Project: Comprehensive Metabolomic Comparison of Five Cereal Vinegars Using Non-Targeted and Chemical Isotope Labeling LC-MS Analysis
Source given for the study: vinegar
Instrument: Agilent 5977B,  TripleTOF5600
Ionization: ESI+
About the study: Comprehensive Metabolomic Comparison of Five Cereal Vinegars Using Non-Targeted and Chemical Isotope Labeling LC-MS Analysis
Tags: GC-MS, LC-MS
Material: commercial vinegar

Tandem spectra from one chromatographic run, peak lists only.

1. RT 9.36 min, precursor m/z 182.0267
57.9904, 5 | 78.0386, 3 | 82.0295, 4 | 94.9949, 3 | 110.0047, 6 | 110.9885, 2 | 111.0151, 6 | 122.0085, 4 | 122.9923, 3 | 136.0398, 5 | 136.0726, 2 | 139.0096, 29 | 150.0017, 19 | 154.0603, 2 | 167.0026, 100 | 182.0259, 33

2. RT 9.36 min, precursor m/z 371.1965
73.0476, 26 | 121.0620, 4 | 128.0492, 6 | 129.0530, 5 | 138.0689, 3 | 146.0616, 10 | 147.0648, 4 | 192.0609, 4 | 192.9829, 4 | 205.0132, 5 | 206.9963, 6 | 222.9336, 7 | 248.9908, 14 | 250.9666, 46 | 265.0160, 8 | 265.0301, 5 | 266.9978, 100 | 268.9790, 6 | 281.0479, 13 | 285.0147, 4 | 312.1158, 6 | 355.0663, 39

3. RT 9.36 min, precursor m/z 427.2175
70.0669, 58 | 86.0992, 59 | 116.0716, 100 | 120.0745, 4 | 126.0609, 14 | 129.0630, 6 | 153.0681, 8 | 165.0607, 4 | 171.0816, 4 | 181.0626, 7 | 217.1454, 5 | 223.0832, 5 | 229.1472, 15 | 233.1270, 7 | 239.1045, 10 | 252.1227, 8 | 266.1493, 4 | 267.1545, 3 | 284.1603, 36 | 286.0722, 3 | 319.0988, 6 | 409.2149, 3

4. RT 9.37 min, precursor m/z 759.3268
195.0762, 5 | 226.1197, 19 | 241.0856, 7 | 258.1110, 16 | 259.1104, 8 | 276.1145, 7 | 338.1297, 8 | 354.1807, 12 | 355.1598, 31 | 368.1614, 14 | 369.1635, 11 | 373.1829, 11 | 386.1720, 11 | 483.2063, 7 | 484.2123, 14 | 496.2068, 7 | 501.2275, 64 | 612.2705, 8 | 613.2625, 21 | 741.3049, 7 | 742.3312, 8 | 759.3172, 100

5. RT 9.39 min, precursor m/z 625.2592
169.0543, 1 | 253.0777, 1 | 285.1383, 1 | 338.0977, 1 | 354.1382, 1 | 368.1444, 1 | 382.1452, 2 | 400.1429, 3 | 400.1610, 3 | 413.1644, 1 | 451.1916, 2 | 453.1619, 4 | 479.1898, 2 | 497.1992, 15 | 536.2112, 3 | 541.2578, 2 | 580.2354, 16 | 581.2199, 2 | 581.2360, 3 | 607.2637, 2 | 608.2427, 9 | 625.2571, 100

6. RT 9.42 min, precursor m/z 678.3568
176.0796, 7 | 177.0529, 2 | 221.1066, 18 | 227.1727, 1 | 249.0975, 39 | 291.0883, 2 | 334.1927, 5 | 362.1830, 28 | 447.2651, 10 | 447.2985, 1 | 457.0952, 4 | 475.1864, 15 | 475.2331, 3 | 475.2634, 10 | 475.2814, 5 | 532.2785, 12 | 532.3016, 1 | 532.3181, 2 | 589.3120, 10 | 660.2410, 3 | 660.2718, 2 | 678.3613, 100

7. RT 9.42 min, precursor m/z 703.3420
147.0760, 9 | 216.0963, 12 | 217.1201, 9 | 263.1391, 30 | 269.0918, 5 | 282.0568, 6 | 309.0962, 8 | 310.0999, 7 | 342.1576, 7 | 351.0764, 8 | 351.0916, 7 | 360.1917, 100 | 456.1920, 7 | 461.1719, 6 | 464.1542, 11 | 464.1724, 6 | 488.2564, 7 | 500.3218, 8 | 557.1751, 7 | 685.2447, 11 | 685.3187, 14 | 703.3378, 33

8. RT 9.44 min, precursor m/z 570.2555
70.0665, 12 | 91.0536, 3 | 119.0493, 3 | 120.0780, 8 | 136.0753, 34 | 144.0793, 2 | 162.0932, 9 | 173.0914, 100 | 207.1122, 45 | 233.1262, 7 | 235.1096, 16 | 261.1236, 7 | 325.1541, 3 | 336.1406, 8 | 336.1595, 21 | 353.1523, 6 | 380.1482, 3 | 398.1668, 20 | 477.2172, 3 | 495.2303, 7 | 570.2623, 28

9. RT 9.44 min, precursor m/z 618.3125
70.0663, 8 | 86.0987, 1 | 136.0753, 6 | 183.1483, 8 | 211.1413, 11 | 227.1054, 2 | 233.1282, 6 | 245.1127, 48 | 261.1219, 4 | 328.1772, 1 | 346.2089, 1 | 356.1967, 2 | 374.2057, 16 | 392.1733, 1 | 408.1764, 16 | 443.2590, 1 | 505.2326, 5 | 600.2979, 2 | 618.3115, 100

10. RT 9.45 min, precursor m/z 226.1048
55.0168, 5 | 57.0385, 6 | 69.0711, 4 | 94.0288, 21 | 112.0360, 15 | 113.0207, 10 | 134.0946, 10 | 135.1010, 3 | 148.0234, 15 | 165.0213, 45 | 176.0154, 29 | 180.0975, 29 | 192.9934, 14 | 193.0204, 99 | 208.0438, 100 | 208.0931, 11 | 210.0168, 11 | 210.0285, 14 | 226.1015, 77

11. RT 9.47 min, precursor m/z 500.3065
70.0669, 21 | 72.0826, 5 | 86.0964, 7 | 144.0761, 2 | 157.1312, 24 | 169.1360, 4 | 171.1156, 4 | 185.1290, 29 | 188.0927, 7 | 197.1307, 7 | 199.1149, 8 | 217.1174, 100 | 247.0804, 3 | 252.1360, 2 | 284.1897, 7 | 297.0978, 3 | 313.1887, 3 | 316.1855, 7 | 316.2074, 2 | 436.1010, 3 | 482.0927, 4 | 482.2166, 7

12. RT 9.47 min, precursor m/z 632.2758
70.0675, 9 | 120.0797, 8 | 121.0839, 3 | 130.0493, 7 | 147.0764, 19 | 148.0809, 7 | 213.1191, 14 | 226.1068, 14 | 226.1202, 3 | 227.1001, 7 | 228.1068, 4 | 244.1284, 100 | 245.1313, 60 | 285.1674, 6 | 321.1320, 4 | 391.1993, 7 | 392.1958, 12 | 429.2022, 16 | 486.2056, 7 | 614.2477, 4 | 614.2907, 6 | 632.2779, 67

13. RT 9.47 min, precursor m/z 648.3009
170.0495, 8 | 214.0746, 6 | 242.0698, 19 | 260.0846, 2 | 332.1008, 13 | 373.1616, 14 | 445.1852, 100 | 648.3057, 8

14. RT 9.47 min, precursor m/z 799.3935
240.0966, 26 | 285.1279, 17 | 285.1513, 35 | 311.1729, 31 | 339.1654, 64 | 386.1943, 26 | 396.1771, 46 | 404.2177, 20 | 461.2339, 39 | 508.1339, 29 | 524.2422, 60 | 552.1688, 46 | 552.1965, 20 | 560.3036, 42 | 581.2700, 100 | 596.1834, 43 | 640.3031, 26 | 650.2648, 28 | 651.2654, 14 | 668.2891, 79 | 781.3652, 74 | 781.3969, 36

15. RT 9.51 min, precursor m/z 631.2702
70.0677, 7 | 120.0802, 7 | 130.0488, 5 | 147.0768, 16 | 227.1011, 7 | 244.1294, 100 | 360.1487, 2 | 391.1969, 13 | 485.1976, 3 | 631.2792, 41

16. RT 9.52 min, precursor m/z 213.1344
89.0406, 3 | 113.0411, 2 | 115.0536, 22 | 140.0483, 23 | 141.0546, 2 | 142.0618, 5 | 154.0590, 2 | 166.0620, 7 | 167.0641, 29 | 168.0711, 6 | 169.0750, 6 | 170.0979, 5 | 181.0701, 3 | 182.0878, 3 | 183.0865, 2 | 193.0765, 12 | 195.0900, 100 | 197.1059, 13 | 198.1131, 6 | 213.1333, 9

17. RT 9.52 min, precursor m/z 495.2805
86.0983, 85 | 136.0777, 16 | 152.0711, 10 | 157.1353, 45 | 160.9921, 4 | 162.0970, 4 | 181.0427, 11 | 185.1320, 55 | 198.0693, 16 | 198.0802, 14 | 219.1324, 22 | 226.1148, 20 | 249.0877, 5 | 249.1634, 20 | 277.1519, 8 | 298.2138, 50 | 310.1885, 3 | 311.1619, 100 | 333.1805, 3 | 449.1620, 4 | 477.2249, 11 | 477.2557, 7

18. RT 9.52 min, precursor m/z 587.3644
262.0754, 5 | 291.1573, 4 | 373.2174, 5 | 375.2167, 7 | 431.0817, 6 | 444.2038, 7 | 449.0872, 7 | 461.0670, 7 | 467.0825, 6 | 467.0972, 7 | 479.0890, 15 | 490.2352, 23 | 497.1073, 16 | 509.1193, 5 | 515.0799, 4 | 527.1333, 13 | 533.1033, 7 | 533.1254, 6 | 551.1044, 18 | 551.1312, 5 | 569.1193, 100 | 587.3668, 14

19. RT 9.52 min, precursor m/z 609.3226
70.0701, 14 | 72.0839, 32 | 145.0295, 14 | 171.1491, 17 | 177.0570, 46 | 178.0604, 44 | 181.0987, 11 | 203.1027, 100 | 209.0967, 9 | 213.1205, 16 | 280.1627, 13 | 280.1725, 9 | 308.1707, 8 | 309.0969, 19 | 310.1056, 22 | 379.2400, 51 | 406.1190, 10 | 407.2261, 47 | 480.2139, 9 | 510.2733, 31 | 525.2566, 20 | 591.3204, 19

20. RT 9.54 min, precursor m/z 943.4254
240.0995, 5 | 244.1260, 11 | 309.1207, 6 | 315.1918, 5 | 355.1609, 6 | 391.1903, 8 | 466.1835, 13 | 476.2451, 7 | 535.2141, 13 | 553.2183, 11 | 598.2488, 10 | 682.2857, 30 | 700.2859, 6 | 700.3148, 9 | 703.3522, 12 | 704.3586, 41 | 779.3505, 9 | 797.3553, 9 | 797.3981, 10 | 925.4268, 12 | 925.4658, 5 | 943.4236, 100

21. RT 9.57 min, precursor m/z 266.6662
70.0674, 100 | 86.0977, 12 | 103.0570, 6 | 112.0913, 8 | 114.0542, 5 | 115.0844, 5 | 131.0545, 5 | 138.0588, 9 | 138.0719, 7 | 157.0916, 8 | 185.0990, 9 | 194.1080, 13 | 194.1246, 11 | 211.1460, 13 | 236.1469, 9 | 237.1356, 7 | 249.1409, 6 | 253.1665, 59 | 254.1512, 6 | 254.1714, 8 | 255.1511, 11 | 263.1370, 34

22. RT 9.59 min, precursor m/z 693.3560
70.0662, 9 | 226.1179, 31 | 227.1033, 13 | 229.1537, 24 | 239.1121, 7 | 240.0978, 15 | 243.1459, 18 | 244.1315, 19 | 257.1293, 8 | 326.2079, 100 | 337.1553, 9 | 354.1755, 76 | 368.1550, 17 | 403.1607, 7 | 452.2189, 11 | 465.2120, 9 | 467.2501, 7 | 467.2740, 8 | 469.2399, 80 | 550.2772, 7 | 578.2872, 59 | 693.3621, 76

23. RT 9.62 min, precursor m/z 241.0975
115.0515, 6 | 123.0408, 5 | 139.0580, 3 | 140.0479, 4 | 143.0794, 5 | 152.0540, 5 | 154.0663, 16 | 155.0735, 21 | 166.0630, 13 | 167.0733, 68 | 168.0784, 100 | 169.0735, 3 | 178.0577, 11 | 178.0743, 3 | 179.0530, 3 | 179.0627, 11 | 180.0677, 13 | 193.0677, 3 | 195.0899, 79 | 213.0973, 11 | 223.0865, 16 | 241.0970, 5

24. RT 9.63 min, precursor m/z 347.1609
73.0300, 4 | 84.0422, 3 | 86.0981, 5 | 87.1008, 3 | 101.0696, 4 | 143.0685, 4 | 144.0796, 11 | 154.0615, 7 | 156.0788, 3 | 167.0701, 6 | 171.0714, 3 | 180.0748, 4 | 182.0846, 7 | 186.0889, 6 | 186.0995, 9 | 187.1453, 15 | 188.1451, 13 | 197.1080, 12 | 215.1168, 100 | 221.0738, 3 | 329.0984, 6 | 347.1613, 30

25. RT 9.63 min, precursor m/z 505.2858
70.0671, 25 | 84.0461, 31 | 101.0697, 27 | 120.0802, 55 | 121.0808, 26 | 212.1308, 47 | 213.1172, 54 | 226.1227, 30 | 227.1052, 94 | 228.1048, 31 | 231.1511, 49 | 233.1693, 57 | 234.1732, 75 | 244.1283, 42 | 245.1093, 40 | 261.1576, 22 | 262.1649, 22 | 389.2215, 53 | 390.2233, 100 | 421.2569, 73 | 487.1989, 22 | 505.2859, 23

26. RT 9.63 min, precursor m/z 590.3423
70.0666, 13 | 71.0699, 8 | 120.0841, 14 | 136.0688, 11 | 137.0788, 21 | 207.1183, 12 | 213.1242, 100 | 214.1247, 67 | 215.1278, 33 | 235.1457, 25 | 236.1433, 19 | 237.1508, 12 | 244.1288, 13 | 263.1401, 9 | 264.1412, 27 | 265.1396, 10 | 364.1613, 14 | 415.1183, 8 | 475.2353, 16 | 544.2780, 10 | 572.2675, 22 | 590.3453, 44

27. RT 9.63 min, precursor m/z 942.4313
245.1259, 5 | 275.1316, 4 | 292.1236, 3 | 314.1850, 4 | 337.1442, 4 | 342.1848, 6 | 447.2200, 7 | 506.2775, 4 | 539.2487, 4 | 557.2654, 9 | 581.2661, 9 | 685.2932, 5 | 685.3253, 5 | 686.2928, 5 | 703.3399, 76 | 796.3187, 4 | 796.3673, 15 | 907.3732, 4 | 907.4195, 4 | 924.4193, 5 | 924.4529, 7 | 942.4354, 100

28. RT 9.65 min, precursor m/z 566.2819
70.0678, 14 | 86.0969, 4 | 148.0617, 3 | 181.0961, 5 | 209.0977, 3 | 213.1233, 8 | 227.1020, 6 | 245.1139, 100 | 338.1949, 5 | 358.1967, 12 | 566.2842, 27

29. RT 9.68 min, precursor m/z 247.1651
53.0407, 2 | 60.0488, 39 | 69.0726, 17 | 70.0314, 3 | 70.0682, 5 | 86.0989, 100 | 105.0676, 5 | 110.0957, 4 | 128.1053, 14 | 134.9886, 2 | 155.1239, 3 | 160.1321, 28 | 173.1281, 49 | 201.1243, 4

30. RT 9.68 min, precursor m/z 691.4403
86.0994, 14 | 150.0638, 13 | 157.1324, 18 | 185.1280, 29 | 191.0983, 5 | 199.1824, 90 | 222.1346, 4 | 226.1127, 6 | 227.1754, 100 | 244.1359, 6 | 251.1375, 9 | 263.1411, 11 | 309.0884, 5 | 316.2234, 12 | 376.2326, 99 | 429.1797, 6 | 471.2291, 9 | 488.0498, 7 | 488.2603, 9 | 542.1796, 9 | 673.2292, 5 | 673.3867, 26

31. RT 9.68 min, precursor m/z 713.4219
154.0772, 3 | 225.1122, 3 | 226.1185, 6 | 267.1591, 4 | 267.1765, 4 | 338.2003, 41 | 354.1882, 2 | 381.1714, 5 | 398.2041, 100 | 428.1935, 2 | 451.2297, 2 | 488.2351, 6 | 488.2599, 3 | 510.1590, 4 | 598.2886, 6 | 678.3231, 2 | 713.4146, 7

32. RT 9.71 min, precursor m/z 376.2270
69.0724, 8 | 86.0982, 100 | 133.0346, 3 | 150.0573, 8 | 171.1888, 2 | 199.1803, 66 | 227.1767, 19 | 263.1411, 13

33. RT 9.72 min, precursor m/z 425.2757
70.0672, 33 | 86.0983, 5 | 158.1159, 10 | 159.1215, 5 | 183.1501, 21 | 204.1209, 6 | 205.1283, 7 | 215.0919, 2 | 215.1374, 100 | 273.1036, 4 | 305.1228, 4 | 316.1308, 3 | 379.1629, 14 | 389.0905, 2 | 407.1831, 4 | 407.2035, 2 | 425.2753, 6

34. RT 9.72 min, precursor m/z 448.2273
70.0669, 59 | 86.0978, 34 | 134.0445, 75 | 134.0652, 22 | 167.0807, 34 | 183.1451, 39 | 185.1701, 16 | 191.0707, 37 | 195.0778, 16 | 195.0956, 16 | 197.1193, 56 | 198.0914, 16 | 202.0969, 22 | 212.1061, 67 | 213.1174, 100 | 214.1235, 75 | 311.1696, 34 | 357.1395, 29 | 359.1653, 22 | 375.1363, 29 | 402.1356, 31 | 431.1741, 40

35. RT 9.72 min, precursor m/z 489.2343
70.0666, 79 | 116.0698, 10 | 181.0991, 27 | 185.1653, 8 | 199.1079, 37 | 209.0904, 26 | 213.1262, 7 | 217.1344, 32 | 227.0965, 22 | 238.0873, 11 | 239.0922, 7 | 245.1301, 14 | 263.1366, 100 | 268.1320, 10 | 324.1642, 8 | 358.1937, 11 | 360.1856, 11 | 374.1638, 48 | 392.2014, 9 | 471.0925, 9 | 475.1962, 14 | 489.2414, 80

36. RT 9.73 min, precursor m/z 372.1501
70.0668, 37 | 73.0497, 37 | 84.0471, 29 | 86.0972, 38 | 124.0054, 27 | 140.0004, 46 | 158.1181, 39 | 214.0577, 26 | 221.0625, 21 | 223.9392, 22 | 236.0744, 33 | 238.0870, 59 | 248.0795, 100 | 249.9943, 23 | 251.9694, 48 | 261.1271, 28 | 267.0023, 46 | 267.9979, 90 | 282.0515, 21 | 297.0554, 46 | 356.0738, 43 | 366.1091, 41

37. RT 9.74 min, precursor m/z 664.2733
256.0790, 3 | 257.0703, 3 | 258.0430, 3 | 271.1100, 3 | 297.1268, 6 | 299.1377, 5 | 317.1152, 6 | 327.1393, 3 | 329.1523, 4 | 343.1332, 12 | 345.1474, 7 | 371.1261, 5 | 371.1575, 4 | 373.1742, 8 | 374.1117, 2 | 389.1338, 15 | 399.1179, 3 | 415.1526, 4 | 417.1709, 8 | 443.1503, 5 | 460.1553, 4 | 461.1571, 100

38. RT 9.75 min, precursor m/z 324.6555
56.9653, 11 | 86.0978, 43 | 108.0169, 6 | 124.0413, 6 | 140.0382, 11 | 152.0373, 10 | 158.1150, 63 | 170.0480, 100 | 180.0697, 17 | 188.0618, 20 | 191.0727, 5 | 198.0412, 8 | 198.0778, 15 | 204.1238, 7 | 206.0788, 7 | 214.0729, 34 | 242.0703, 73 | 243.0748, 6 | 260.0854, 18 | 278.0904, 6 | 301.1390, 10 | 301.1555, 10

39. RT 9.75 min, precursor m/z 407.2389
86.0982, 32 | 132.1029, 7 | 158.1178, 100 | 186.1111, 13 | 204.1222, 58

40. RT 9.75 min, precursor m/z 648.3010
170.0485, 8 | 198.0819, 2 | 214.0750, 8 | 242.0704, 24 | 260.0848, 3 | 332.1006, 14 | 373.1653, 13 | 445.1879, 100 | 648.2924, 4

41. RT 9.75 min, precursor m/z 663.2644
213.0464, 6 | 224.0959, 4 | 226.1157, 5 | 255.0753, 8 | 257.0681, 6 | 257.0863, 4 | 296.1186, 21 | 298.1361, 10 | 301.0813, 10 | 302.0942, 4 | 309.1003, 4 | 330.0591, 8 | 352.1452, 6 | 370.1246, 4 | 370.1570, 8 | 373.1041, 10 | 414.1402, 7 | 459.2228, 9 | 460.1502, 100 | 460.2240, 9 | 460.2488, 5 | 663.2578, 12

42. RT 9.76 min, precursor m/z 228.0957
67.0600, 5 | 77.0417, 7 | 78.0455, 14 | 79.0511, 5 | 86.0653, 3 | 91.0579, 3 | 92.0566, 4 | 106.0400, 7 | 107.0460, 4 | 108.0501, 7 | 122.0386, 3 | 123.0414, 9 | 124.0494, 9 | 125.0529, 6 | 134.0310, 3 | 150.0643, 3 | 151.0383, 5 | 154.1245, 13 | 167.0724, 44 | 168.0729, 100 | 177.0603, 3 | 182.1113, 4

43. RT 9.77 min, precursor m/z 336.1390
86.0993, 20 | 107.0494, 7 | 108.0127, 15 | 120.0883, 6 | 132.1022, 10 | 136.0646, 8 | 140.0384, 22 | 152.0413, 7 | 158.9926, 7 | 167.0694, 100 | 168.0804, 15 | 170.0499, 75 | 175.0870, 11 | 180.0727, 8 | 188.0572, 8 | 209.0852, 16 | 214.0721, 26 | 242.0616, 23 | 242.0714, 46 | 260.0798, 45 | 265.0427, 25 | 332.1071, 14

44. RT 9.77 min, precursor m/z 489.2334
70.0665, 32 | 84.0454, 5 | 116.0714, 4 | 120.0802, 8 | 181.0983, 18 | 199.1073, 23 | 209.0796, 6 | 209.0924, 17 | 217.1341, 17 | 227.1011, 36 | 245.1259, 15 | 263.1390, 100 | 306.1366, 5 | 342.1344, 5 | 342.1584, 5 | 346.1710, 5 | 360.1872, 6 | 374.1623, 13 | 471.1210, 6 | 471.1512, 6 | 471.1982, 5 | 489.2289, 64

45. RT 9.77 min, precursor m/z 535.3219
70.0674, 26 | 86.0993, 17 | 152.0667, 10 | 158.1194, 9 | 169.1327, 74 | 177.0581, 15 | 183.1449, 9 | 197.1278, 100 | 226.1079, 12 | 226.1193, 51 | 251.1375, 7 | 279.1434, 9 | 310.2139, 89 | 314.0916, 10 | 339.2054, 60 | 365.1503, 11 | 404.1616, 11 | 422.1521, 20 | 463.2711, 12 | 491.2176, 21 | 517.2631, 25 | 517.2911, 9

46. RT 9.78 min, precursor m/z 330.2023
55.0549, 4 | 55.0616, 3 | 60.0475, 11 | 70.0670, 39 | 72.0810, 49 | 79.0503, 4 | 86.0950, 6 | 91.0491, 4 | 93.0394, 4 | 103.0534, 8 | 119.0405, 3 | 121.0607, 5 | 144.0992, 100 | 159.1053, 6 | 159.1144, 12 | 163.0337, 18 | 182.1094, 8 | 187.1139, 8 | 195.0809, 9 | 208.0966, 7 | 223.0493, 17 | 223.0588, 14

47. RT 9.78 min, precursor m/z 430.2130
86.0992, 34 | 116.0685, 8 | 132.1047, 6 | 136.0755, 28 | 158.1161, 100 | 172.0963, 6 | 173.1295, 11 | 174.1323, 4 | 186.1140, 29 | 202.1321, 6 | 204.1228, 67 | 213.0883, 3 | 214.1052, 10 | 215.1441, 4 | 226.0947, 12 | 226.1149, 4 | 227.1072, 24 | 235.1518, 4 | 237.1189, 22 | 263.1295, 3 | 315.1656, 11 | 412.2014, 16

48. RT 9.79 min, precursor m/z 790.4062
70.0659, 8 | 115.0846, 11 | 177.0510, 10 | 226.1168, 36 | 228.1746, 7 | 244.1268, 56 | 245.1145, 18 | 339.1870, 5 | 339.2035, 10 | 380.1580, 6 | 391.2162, 7 | 436.2602, 26 | 452.2129, 34 | 459.2148, 11 | 464.1606, 6 | 469.2401, 59 | 519.3052, 7 | 547.2867, 100 | 582.3464, 7 | 602.2891, 5 | 772.3658, 6 | 772.4179, 6

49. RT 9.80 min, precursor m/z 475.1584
70.0679, 5 | 120.0791, 23 | 145.0313, 5 | 166.0880, 12 | 170.0603, 28 | 177.0572, 25 | 192.1014, 46 | 215.0745, 8 | 220.1006, 5 | 223.0010, 5 | 226.0068, 4 | 238.1095, 25 | 243.1333, 9 | 247.1148, 4 | 248.0875, 4 | 249.0745, 100 | 269.1248, 12 | 370.0235, 4 | 393.1390, 4 | 411.1499, 6 | 431.1963, 15 | 457.2165, 6

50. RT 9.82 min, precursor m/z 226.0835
53.0413, 3 | 66.0508, 7 | 77.0382, 4 | 78.0481, 12 | 103.0559, 4 | 105.0352, 4 | 106.0431, 11 | 107.0538, 4 | 108.0497, 6 | 109.0606, 4 | 123.0454, 21 | 124.0536, 5 | 137.0580, 17 | 150.0272, 4 | 151.0418, 4 | 152.0521, 7 | 152.0738, 4 | 167.0725, 100 | 179.0668, 5 | 180.0814, 11 | 193.9961, 13 | 210.0316, 8

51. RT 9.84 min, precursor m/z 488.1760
70.0631, 14 | 84.0469, 3 | 86.0972, 28 | 103.0378, 12 | 110.0604, 54 | 130.0492, 10 | 143.1163, 10 | 145.0273, 15 | 171.1212, 11 | 177.0563, 8 | 182.0794, 100 | 185.1722, 12 | 192.1072, 32 | 214.0578, 17 | 263.1286, 28 | 284.2010, 7 | 315.0980, 10 | 335.1023, 16 | 355.2592, 22 | 370.1415, 44 | 470.2058, 59 | 488.1718, 98

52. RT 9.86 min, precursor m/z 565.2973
70.0663, 23 | 183.1495, 62 | 211.1434, 18 | 213.1201, 18 | 240.0967, 29 | 295.0639, 23 | 309.1545, 21 | 325.0712, 31 | 326.2047, 34 | 337.0720, 21 | 337.1483, 80 | 349.0726, 19 | 379.0812, 34 | 397.1008, 27 | 409.0934, 18 | 422.2408, 47 | 433.0942, 20 | 450.2352, 100 | 451.0991, 18 | 529.1274, 19 | 547.1415, 22 | 565.2892, 32

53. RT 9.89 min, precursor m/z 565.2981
70.0666, 29 | 183.1473, 79 | 211.1427, 32 | 240.0981, 44 | 295.0590, 45 | 307.0610, 38 | 325.0690, 61 | 326.2088, 31 | 337.1490, 98 | 349.0702, 37 | 379.0761, 82 | 397.0910, 52 | 409.0874, 31 | 422.2397, 70 | 427.1049, 30 | 450.2306, 100 | 451.1004, 37 | 457.1062, 37 | 469.1168, 40 | 499.1263, 30 | 529.1359, 42 | 547.1431, 43

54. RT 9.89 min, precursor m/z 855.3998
115.0832, 4 | 147.0775, 13 | 215.1404, 6 | 226.1195, 39 | 227.1048, 5 | 240.1035, 5 | 244.1296, 98 | 373.1947, 18 | 387.1654, 13 | 419.2169, 9 | 452.2043, 7 | 452.2250, 14 | 469.2423, 100 | 484.2211, 13 | 501.2435, 5 | 501.2590, 4 | 516.3101, 4 | 612.2770, 44 | 612.2976, 8 | 616.2977, 15 | 616.3196, 6 | 855.4078, 97

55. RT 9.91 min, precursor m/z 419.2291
70.0665, 35 | 103.0553, 4 | 110.0718, 3 | 120.0808, 24 | 127.0856, 10 | 149.0275, 3 | 155.0780, 11 | 169.1323, 8 | 177.0954, 3 | 209.1289, 3 | 215.1382, 100 | 226.1455, 2 | 235.1129, 6 | 255.1306, 4 | 266.1272, 3 | 272.1580, 21 | 302.1480, 4 | 304.1743, 3 | 346.1520, 2 | 363.1738, 4 | 373.2159, 4 | 419.2316, 9

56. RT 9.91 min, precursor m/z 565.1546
70.0669, 33 | 183.1479, 60 | 211.1445, 32 | 240.0968, 22 | 295.0612, 22 | 325.0695, 22 | 326.2081, 45 | 337.1526, 100 | 349.0677, 22 | 379.0806, 49 | 397.0927, 31 | 403.0833, 23 | 422.2363, 60 | 445.1119, 20 | 450.2288, 100 | 457.1040, 30 | 469.1100, 30 | 493.1086, 21 | 499.1248, 26 | 529.1277, 30 | 547.1328, 36 | 565.1522, 36

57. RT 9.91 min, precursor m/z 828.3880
226.1195, 20 | 230.1127, 4 | 262.1507, 5 | 309.0930, 5 | 327.1656, 11 | 373.1849, 9 | 438.1985, 5 | 455.2257, 11 | 456.1945, 6 | 456.2116, 10 | 470.2402, 9 | 473.2348, 59 | 489.2265, 9 | 581.2687, 22 | 585.2556, 5 | 602.3007, 5 | 620.2960, 19 | 665.2836, 5 | 682.3115, 50 | 793.3696, 4 | 810.3757, 48 | 828.3832, 100

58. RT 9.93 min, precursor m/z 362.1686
55.0561, 3 | 70.0675, 91 | 72.0825, 10 | 120.0822, 6 | 138.0540, 10 | 166.0856, 9 | 169.1335, 100 | 197.1286, 29 | 215.1411, 3 | 265.1148, 11 | 265.1510, 13 | 362.1729, 80

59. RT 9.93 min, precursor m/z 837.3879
120.0810, 1 | 207.1212, 4 | 235.1181, 4 | 363.1732, 2 | 381.1879, 1 | 478.2346, 2 | 478.2544, 1 | 498.1712, 1 | 548.2625, 1 | 566.2777, 9 | 576.2747, 1 | 594.2639, 12 | 611.2905, 10 | 611.3317, 1 | 694.3285, 5 | 709.3023, 1 | 722.3256, 26 | 740.3569, 1 | 819.3607, 1 | 820.3699, 2 | 834.7025, 1 | 837.3859, 100

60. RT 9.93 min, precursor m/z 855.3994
120.0820, 5 | 130.0488, 4 | 213.1276, 5 | 226.1205, 42 | 227.1076, 7 | 240.0983, 7 | 244.1296, 74 | 373.1772, 11 | 373.2020, 4 | 387.1568, 5 | 419.2086, 5 | 419.2404, 4 | 441.2147, 6 | 452.2146, 10 | 469.2401, 50 | 484.2290, 4 | 501.2418, 10 | 516.1358, 6 | 612.2757, 44 | 616.2826, 4 | 616.3170, 5 | 855.3873, 100

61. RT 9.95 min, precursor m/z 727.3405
70.0666, 7 | 130.0493, 3 | 147.0762, 11 | 217.1332, 26 | 227.1026, 6 | 240.0987, 6 | 244.1289, 100 | 245.1267, 4 | 309.1553, 3 | 337.1490, 12 | 391.1989, 3 | 456.2253, 8 | 484.2222, 10 | 488.2490, 41 | 581.2711, 3 | 709.3299, 3 | 727.3423, 41

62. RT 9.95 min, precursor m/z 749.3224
262.0779, 1 | 331.1323, 1 | 377.1426, 1 | 382.1774, 1 | 465.2069, 1 | 478.2055, 4 | 506.1946, 1 | 510.2264, 1 | 524.2089, 4 | 575.2546, 1 | 575.2799, 1 | 603.2548, 1 | 620.2902, 1 | 621.2607, 15 | 687.2673, 1 | 704.3004, 13 | 732.2897, 5 | 746.9068, 1 | 749.3225, 100

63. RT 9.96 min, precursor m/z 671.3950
86.0993, 7 | 173.1289, 100 | 183.1139, 8 | 186.0882, 17 | 201.1231, 88 | 285.1204, 8 | 285.1581, 19 | 332.2178, 88 | 396.1919, 17 | 408.1901, 7 | 453.2160, 19 | 461.2241, 7 | 461.2433, 7 | 494.2390, 8 | 505.2047, 7 | 522.2340, 24 | 523.2181, 9 | 540.2150, 8 | 540.2428, 22 | 607.3224, 7 | 635.3018, 7 | 653.3207, 60
